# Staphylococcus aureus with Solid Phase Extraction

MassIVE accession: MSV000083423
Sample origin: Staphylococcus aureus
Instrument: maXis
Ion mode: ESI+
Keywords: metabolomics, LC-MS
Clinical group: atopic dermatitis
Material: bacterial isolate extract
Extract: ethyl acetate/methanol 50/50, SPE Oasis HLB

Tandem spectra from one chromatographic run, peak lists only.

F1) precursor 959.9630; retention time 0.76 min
#mass;height
117.088;6
185.133;2
193.060;2
217.097;2
237.111;1
249.142;3
264.126;3
268.275;4
299.256;3
342.045;5
413.262;4
454.918;4
465.233;6
495.728;3
534.978;4
539.922;4
551.506;4
571.357;3
581.813;4
581.939;3
641.538;2
663.683;2
713.950;3
716.375;2
728.412;7
762.333;6
899.577;2
918.110;3
923.007;3
924.169;3
941.037;2
943.896;2
956.623;4
957.985;16
958.079;2
959.969;100

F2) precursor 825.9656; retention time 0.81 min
#mass;height
188.067;7
205.098;6
229.924;4
235.978;5
243.896;5
245.868;8
245.895;10
254.972;5
263.900;9
266.899;4
266.922;4
299.925;8
306.059;4
335.894;6
337.895;11
355.913;5
357.924;7
376.899;7
427.914;4
478.000;4
492.894;4
557.953;4
560.917;4
581.884;6
581.923;7
599.875;5
620.910;4
622.014;4
622.077;9
693.875;4
693.936;4
693.972;5
694.936;4
695.923;4
787.941;4
825.961;100

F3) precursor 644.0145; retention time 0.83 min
#mass;height
249.067;83
342.161;100
583.723;39

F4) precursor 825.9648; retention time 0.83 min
#mass;height
159.087;3
205.098;11
207.078;4
207.105;5
245.884;7
247.893;6
262.891;6
271.936;4
287.106;5
287.908;5
299.933;11
330.733;7
332.947;5
337.878;4
337.904;11
338.900;5
356.864;8
357.911;5
361.064;5
396.907;5
447.924;6
467.919;5
469.917;4
539.963;4
539.995;4
543.934;5
565.950;4
581.925;9
589.909;5
622.043;14
665.118;4
693.933;11
706.954;5
794.923;4
815.769;5
825.966;100

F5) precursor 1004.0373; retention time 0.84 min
#mass;height
249.053;9
297.885;13
321.939;6
335.070;11
478.733;9
482.881;8
581.031;6
599.077;6
604.092;10
675.296;7
677.979;7
692.865;12
757.879;3
781.767;7
790.029;4
791.994;11
943.767;11
943.816;5
943.862;7
944.000;100
944.863;11
944.909;12
944.996;24
945.077;4
945.998;7
946.979;6

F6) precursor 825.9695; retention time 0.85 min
#mass;height
179.952;6
188.074;13
205.094;5
206.104;13
228.902;4
247.885;8
247.920;4
254.926;5
263.897;11
266.890;7
266.934;5
270.939;4
321.927;4
337.872;7
337.904;4
339.895;4
340.873;5
351.960;7
357.901;5
358.893;5
366.916;4
381.945;5
393.973;4
449.931;6
458.912;5
466.971;5
581.943;17
582.949;4
621.897;4
622.020;10
622.068;8
693.940;6
695.953;5
711.956;4
725.907;4
825.968;100

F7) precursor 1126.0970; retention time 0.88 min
#mass;height
144.081;7
166.950;7
168.955;6
188.072;85
189.070;14
205.097;100
206.099;13
207.057;6
207.093;5
208.008;2
258.956;5
317.973;6
384.339;2
586.977;4
675.225;6
675.965;7
714.943;7
770.322;7
789.995;9
836.928;8
921.823;9
922.013;53
923.025;4
944.012;3
1005.953;2
1011.932;3
1029.904;4
1105.011;2

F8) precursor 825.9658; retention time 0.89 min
#mass;height
161.016;6
188.074;13
205.097;8
227.924;4
234.962;7
245.843;4
245.889;10
246.873;7
247.889;8
258.957;6
263.902;15
276.937;4
282.900;4
331.905;7
332.970;4
333.956;6
337.908;5
339.908;5
358.894;9
389.962;6
393.973;6
411.935;5
447.928;4
450.913;6
453.943;5
455.990;6
469.909;5
524.964;4
540.005;4
579.951;4
583.940;3
584.017;6
622.024;27
693.948;9
695.926;5
825.967;100

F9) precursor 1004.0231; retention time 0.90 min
#mass;height
476.002;8
548.879;4
727.129;6
763.167;7
770.031;5
789.984;10
899.125;7
939.296;4
943.999;100
944.118;7
944.993;23
945.462;3
946.001;6
946.159;4
946.395;4
947.994;2

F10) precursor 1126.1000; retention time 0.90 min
#mass;height
159.092;3
188.070;35
205.098;100
206.099;13
207.098;3
209.112;3
210.070;2
251.965;5
264.131;2
287.059;3
290.003;2
356.020;2
385.065;3
411.939;3
424.939;2
467.068;2
527.049;2
565.958;4
607.731;3
657.967;1
760.723;2
770.011;3
789.964;3
791.055;1
922.016;26
922.981;3
923.023;4
923.985;3
943.994;2
1005.963;2
1047.933;2
1062.275;1

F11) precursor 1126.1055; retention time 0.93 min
#mass;height
188.070;76
189.069;1
205.052;7
205.097;100
206.098;18
207.102;3
209.087;4
249.059;3
277.922;3
364.951;3
460.918;4
526.515;4
566.967;3
583.019;3
607.138;3
677.972;4
737.931;2
764.985;3
789.983;3
803.384;3
838.883;4
864.779;4
921.900;2
922.020;38
922.993;5
923.030;6
926.892;3
937.893;2
943.991;3

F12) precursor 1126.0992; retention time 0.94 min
#mass;height
188.069;59
205.097;100
206.100;12
457.124;3
474.104;1
553.887;6
565.970;2
568.982;2
592.951;2
634.947;3
712.910;3
733.182;3
790.001;8
796.140;3
919.013;2
922.009;33
922.860;3
923.024;7
943.977;1
977.991;5
1037.737;2

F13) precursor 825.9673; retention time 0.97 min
#mass;height
205.088;6
229.920;5
245.891;7
247.895;5
249.938;4
251.941;5
263.898;12
266.891;4
270.941;5
274.927;5
309.931;5
314.929;6
315.901;4
335.896;4
337.907;4
340.915;4
342.906;4
352.959;5
357.907;7
360.873;4
382.048;4
394.928;6
408.016;5
449.917;5
468.888;4
469.881;4
469.923;6
539.998;4
622.031;15
624.042;4
673.935;7
691.932;5
693.942;13
694.943;8
822.989;5
825.973;100

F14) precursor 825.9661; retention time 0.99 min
#mass;height
205.081;6
206.099;7
232.919;5
235.936;4
245.890;10
246.880;5
248.923;4
254.963;4
262.891;5
263.909;6
264.888;4
287.908;4
299.926;4
305.917;4
306.910;6
311.953;4
336.890;5
351.968;6
391.952;5
410.980;4
411.931;4
444.835;5
495.241;4
559.026;4
559.984;4
580.928;4
581.916;7
583.918;5
622.020;12
623.008;6
693.949;9
695.970;5
711.047;4
715.145;4
822.034;5
825.966;100

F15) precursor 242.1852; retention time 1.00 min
#mass;height
113.964;86
169.093;45
197.123;65
206.967;56
223.201;68
225.120;48
225.160;100
226.166;48

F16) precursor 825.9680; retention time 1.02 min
#mass;height
188.069;9
195.954;7
205.090;13
233.931;6
234.913;5
245.887;11
246.859;6
247.903;4
248.890;6
263.907;8
266.883;8
299.920;7
312.896;5
317.363;5
319.931;5
333.954;8
335.909;7
348.972;6
357.915;5
379.921;4
411.961;5
427.904;5
469.898;7
471.918;9
474.918;5
540.001;6
557.992;8
567.888;5
581.931;14
583.929;4
622.026;35
644.017;4
678.987;6
693.946;16
806.162;4
825.968;100

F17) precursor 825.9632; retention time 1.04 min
#mass;height
185.946;7
205.093;16
206.100;9
226.967;5
243.880;5
245.888;19
247.939;7
248.909;8
265.899;7
266.898;9
334.891;6
349.950;8
350.947;5
353.937;7
355.904;5
357.881;6
358.897;9
431.945;8
471.928;6
477.974;6
478.970;6
487.943;5
490.907;6
497.026;5
540.014;7
542.963;6
543.960;7
565.945;6
581.939;15
582.929;5
583.932;9
622.030;34
655.048;6
693.893;7
711.929;5
825.969;100

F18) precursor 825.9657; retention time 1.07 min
#mass;height
188.082;7
189.079;5
205.099;11
227.909;5
228.908;7
229.925;4
245.888;7
247.949;5
248.918;6
259.895;4
261.902;4
262.883;4
266.872;5
268.889;6
299.916;6
308.948;4
337.888;9
339.891;5
360.888;4
386.951;4
449.906;4
469.913;4
470.881;4
546.843;4
565.337;5
581.895;8
581.930;14
621.988;5
622.031;19
623.025;6
623.053;6
678.880;5
693.878;4
693.942;11
805.971;6
825.966;100

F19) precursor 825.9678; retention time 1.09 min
#mass;height
185.911;6
188.070;11
205.089;4
228.907;5
245.897;7
245.931;4
247.890;7
247.918;6
249.040;5
254.922;5
265.906;5
272.931;4
284.895;7
320.922;5
336.903;6
337.902;10
355.915;4
360.904;5
399.912;6
407.901;5
416.929;4
453.917;6
471.889;4
477.987;5
529.034;5
554.133;5
561.934;4
565.978;4
577.964;4
601.985;7
622.030;13
622.900;6
675.988;6
695.911;6
695.952;5
825.967;100

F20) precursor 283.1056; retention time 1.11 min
#mass;height
95.084;28
109.098;22
114.133;21
115.093;26
121.104;28
127.114;27
129.093;35
161.025;16
166.054;27
177.165;21
191.093;19
199.170;18
201.119;24
201.170;30
208.988;23
219.010;10
223.236;17
228.055;11
228.921;8
241.075;22
243.223;7
247.239;58
265.255;100

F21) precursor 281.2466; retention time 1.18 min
#mass;height
113.128;87
136.055;65
165.152;74
181.125;53
197.152;57
205.098;100
238.947;26
245.151;53
247.245;96

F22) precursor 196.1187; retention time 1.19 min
#mass;height
103.056;11
120.079;100
125.951;10
169.096;6
196.118;8

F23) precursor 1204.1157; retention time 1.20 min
#mass;height
279.138;13
280.122;7
281.103;10
283.103;100
283.712;3
284.110;15
285.109;5
298.110;14
301.991;4
363.007;7
529.878;8
540.989;6
541.121;11
547.046;7
594.007;5
610.240;5
718.833;10
942.608;4
943.917;9
943.992;86
944.992;25
945.020;27
946.000;9
1025.174;4
1128.012;4

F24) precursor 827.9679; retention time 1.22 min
#mass;height
173.948;6
188.073;13
205.096;28
234.994;5
243.899;5
243.939;7
245.893;9
263.901;5
264.862;5
264.967;6
266.885;7
320.928;5
321.924;7
337.884;6
350.936;6
357.918;5
358.885;5
363.224;5
402.988;5
449.922;10
455.970;11
512.453;7
540.011;11
541.018;6
559.943;8
561.925;6
581.932;10
583.935;7
622.034;71
623.029;12
625.008;6
675.960;5
693.950;12
825.852;12
825.963;100
827.962;44

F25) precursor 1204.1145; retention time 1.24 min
#mass;height
280.114;14
283.057;6
283.105;100
283.192;2
284.104;18
468.226;5
579.098;4
616.888;5
633.895;6
699.939;3
733.124;8
928.722;3
939.239;6
940.674;2
943.890;14
943.990;74
944.937;9
944.996;29
945.144;2
945.312;2
945.979;8
947.528;3
1042.713;6
1054.982;5

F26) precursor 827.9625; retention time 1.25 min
#mass;height
205.038;5
205.100;11
206.096;8
245.897;9
245.937;6
247.886;13
250.906;9
254.923;5
263.899;9
265.229;5
266.878;8
268.881;6
274.895;7
275.913;8
337.892;13
360.903;6
368.979;6
386.945;5
405.900;6
416.975;6
470.911;8
481.200;5
541.026;6
558.039;7
561.925;7
583.920;7
600.977;7
622.037;41
623.023;8
693.929;6
695.949;6
767.140;5
773.084;6
785.948;6
825.961;100
827.967;44

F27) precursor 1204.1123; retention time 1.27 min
#mass;height
283.105;100
284.114;15
285.082;4
286.173;6
400.980;4
503.151;7
729.047;6
732.943;5
780.974;5
794.447;2
806.894;7
850.914;5
930.063;6
943.822;2
943.989;74
944.997;13
946.018;5
1005.817;2
1114.797;3
1165.029;4

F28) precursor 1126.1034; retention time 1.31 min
#mass;height
130.068;1
146.056;2
159.090;1
170.065;1
188.069;44
189.072;5
190.079;2
205.047;1
205.096;100
206.100;11
207.103;1
349.991;1
441.996;1
451.949;1
463.924;1
576.004;1
657.975;1
677.944;1
677.985;2
790.010;2
922.011;23
923.017;7

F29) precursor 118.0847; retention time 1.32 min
#mass;height
118.066;100
118.088;38

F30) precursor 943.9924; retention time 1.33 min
#mass;height
205.089;8
207.079;8
259.950;9
296.875;7
300.999;8
325.256;10
342.914;12
376.928;8
580.014;3
644.023;9
657.743;7
663.080;8
677.959;10
696.488;5
745.949;4
767.209;8
791.011;4
802.748;12
901.973;10
923.051;6
943.997;100

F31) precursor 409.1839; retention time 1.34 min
#mass;height
170.053;26
188.072;80
197.109;7
205.059;25
205.097;100
207.859;5
209.927;16
341.239;29
346.137;19
359.240;13

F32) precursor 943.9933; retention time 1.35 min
#mass;height
189.076;4
227.076;3
228.081;2
261.904;4
320.917;4
337.179;3
413.221;6
424.126;3
449.033;4
493.184;6
507.105;3
552.020;4
565.936;3
677.932;4
734.949;3
747.044;3
901.918;2
901.978;3
922.032;3
931.778;2
941.379;2
944.000;100

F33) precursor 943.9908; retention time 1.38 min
#mass;height
227.080;100
238.987;83
249.062;52
283.107;96
571.047;46
657.894;51
657.943;41
663.020;38
673.098;55
682.187;17
724.147;51
781.893;41
927.906;54

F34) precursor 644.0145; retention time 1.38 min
#mass;height
299.060;14
405.097;8
450.951;4
465.206;20
535.942;8
537.712;7
583.996;13
644.023;100

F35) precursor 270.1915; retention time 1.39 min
#mass;height
166.094;63
183.147;79
211.150;100
257.043;50
264.917;35

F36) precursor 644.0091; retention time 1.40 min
#mass;height
174.020;8
365.207;10
388.976;8
472.062;9
481.205;9
531.220;4
537.044;3
582.104;8
582.343;10
587.076;3
629.825;5
641.351;15
644.012;100

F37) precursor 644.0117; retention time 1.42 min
#mass;height
279.038;4
294.829;7
337.194;5
447.184;6
577.040;2
606.266;5
644.010;100

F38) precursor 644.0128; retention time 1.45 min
#mass;height
215.135;4
262.885;11
274.826;4
345.193;7
439.033;5
583.318;4
602.035;4
606.462;3
644.003;100

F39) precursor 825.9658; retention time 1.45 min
#mass;height
227.914;9
229.907;6
243.898;8
245.888;11
250.893;6
279.989;5
282.970;7
296.083;7
298.908;5
319.912;7
328.905;6
337.891;9
338.907;6
345.949;5
355.921;6
357.906;7
359.899;10
419.997;6
447.911;5
453.949;6
467.947;6
469.069;6
469.918;10
470.920;5
482.990;5
489.926;5
559.926;5
561.911;7
563.966;6
581.932;6
583.919;8
689.968;5
693.876;6
693.943;8
695.947;7
825.966;100

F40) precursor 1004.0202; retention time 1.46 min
#mass;height
263.907;5
283.105;7
305.264;6
338.920;8
371.969;7
471.108;13
474.968;7
497.042;13
519.070;5
558.022;8
624.284;5
677.977;11
721.055;7
726.871;4
757.497;4
789.981;4
852.906;7
922.026;4
943.746;5
943.857;8
943.994;100
944.796;2
945.003;31
946.027;3
989.994;5
